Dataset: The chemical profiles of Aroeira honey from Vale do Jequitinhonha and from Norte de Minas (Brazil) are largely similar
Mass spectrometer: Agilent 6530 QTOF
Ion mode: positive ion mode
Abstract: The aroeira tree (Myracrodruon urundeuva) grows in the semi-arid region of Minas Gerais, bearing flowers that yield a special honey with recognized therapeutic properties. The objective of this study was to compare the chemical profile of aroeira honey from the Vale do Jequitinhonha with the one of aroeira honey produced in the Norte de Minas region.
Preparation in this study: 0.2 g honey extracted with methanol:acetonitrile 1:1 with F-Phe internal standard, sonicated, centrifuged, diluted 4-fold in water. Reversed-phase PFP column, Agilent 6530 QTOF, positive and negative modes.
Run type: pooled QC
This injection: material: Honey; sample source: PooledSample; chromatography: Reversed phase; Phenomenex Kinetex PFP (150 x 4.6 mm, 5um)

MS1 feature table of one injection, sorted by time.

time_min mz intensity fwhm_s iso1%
6.72 219.077 1.4e3 4 -
6.72 146.060 1.1e3 7 -
6.72 309.128 1.1e3 4 -
6.72 134.095 1.0e3 9 -
6.73 315.158 1.5e3 8 -
6.74 202.107 2.5e3 3 -
6.74 141.002 2.0e3 13 -
6.74 184.098 1.8e3 5 -
6.75 265.023 1.4e3 6 -
6.75 137.964 1.1e3 16 -
6.76 529.202 2.0e3 6 -
6.76 414.268 1.1e3 4 -
6.77 393.202 2.3e3 4 -
6.77 233.138 1.1e3 11 -
6.78 131.930 4.8e3 122 -
6.78 446.203 3.1e3 6 -
6.78 150.113 1.3e3 8 -
6.78 105.041 1.1e3 3 -
6.78 119.073 1.1e3 6 -
6.79 354.155 2.4e3 5 35
6.79 175.921 1.1e3 8 -
6.79 223.064 1.0e3 24 -
6.80 120.954 1.8e3 11 -
6.81 143.061 1.1e3 3 -
6.82 134.097 2.2e3 4 -
6.82 134.893 1.3e3 12 -
6.83 156.078 2.4e3 4 -
6.83 329.173 2.2e3 17 -
6.83 297.240 2.1e3 40 -
6.83 258.121 1.3e3 4 -
6.83 227.126 1.1e3 9 -
6.83 144.102 1.0e3 13 -
6.84 230.129 2.7e3 4 -
6.84 274.118 2.2e3 5 30
6.84 342.109 1.7e3 3 -
6.84 152.980 1.6e3 21 -
6.84 175.919 1.1e3 27 -
6.85 109.945 1.3e3 3 -
6.85 245.080 1.0e3 4 -
6.86 125.024 1.5e3 8 -
6.87 191.118 3.2e3 5 -
6.87 173.109 2.6e3 4 -
6.87 501.159 2.3e3 5 -
6.87 148.076 1.2e3 5 -
6.87 252.125 1.1e3 3 -
6.88 157.077 1.7e3 4 -
6.88 363.115 1.2e3 6 -
6.88 134.062 1.1e3 5 -
6.88 167.034 1.0e3 23 -
6.88 132.045 4.5e3 7 16
6.88 221.092 3.2e3 12 -
6.88 244.941 2.3e3 32 -
6.88 262.108 1.8e3 6 -
6.88 365.107 1.3e3 15 -
6.88 126.969 1.1e3 14 -
6.88 299.126 1.1e3 5 -
6.89 389.131 2.0e3 3 -
6.89 131.055 1.2e3 4 -
6.89 230.176 1.2e3 9 -
6.90 298.129 4.1e3 7 -
6.90 188.071 2.4e3 4 -
6.90 234.112 2.1e3 6 -
6.90 205.098 2.1e3 3 -
6.90 247.109 1.7e3 5 -
6.90 120.044 1.3e3 5 -
6.91 136.076 4.7e3 4 14
6.91 102.128 1.9e3 42 -
6.91 192.066 1.8e3 4 -
6.91 118.066 1.7e3 4 -
6.91 339.155 1.3e3 6 -
6.91 152.982 1.2e3 16 -
6.92 160.113 1.1e3 4 -
6.92 252.122 1.1e3 3 -
6.93 174.056 1.7e3 4 -
6.93 248.125 1.2e3 3 -
6.93 177.102 1.1e3 5 -
6.94 158.060 4.2e3 12 -
6.94 116.931 1.4e3 35 -
6.94 139.038 1.1e3 7 -
6.94 441.804 1.0e3 16 -
6.94 311.074 2.8e3 7 19
6.94 129.102 1.2e3 14 -
6.95 152.903 2.0e3 30 -
6.95 141.000 1.4e3 10 -
6.96 294.135 1.9e3 8 -
6.96 341.120 1.6e3 3 -
6.96 543.181 1.5e3 4 -
6.96 216.980 1.1e3 25 -
6.97 134.893 1.7e3 5 -
6.97 145.075 1.2e3 6 -
6.97 349.181 1.1e3 5 -
6.97 363.119 1.1e3 4 -
6.97 401.192 1.1e3 7 -
6.98 121.030 3.1e3 27 -
6.98 146.060 2.4e3 9 -
6.98 391.284 2.1e3 16 -
6.98 161.061 2.0e3 12 -
6.98 279.160 1.7e3 18 -
6.98 315.156 1.7e3 29 -
6.98 301.191 1.7e3 7 -
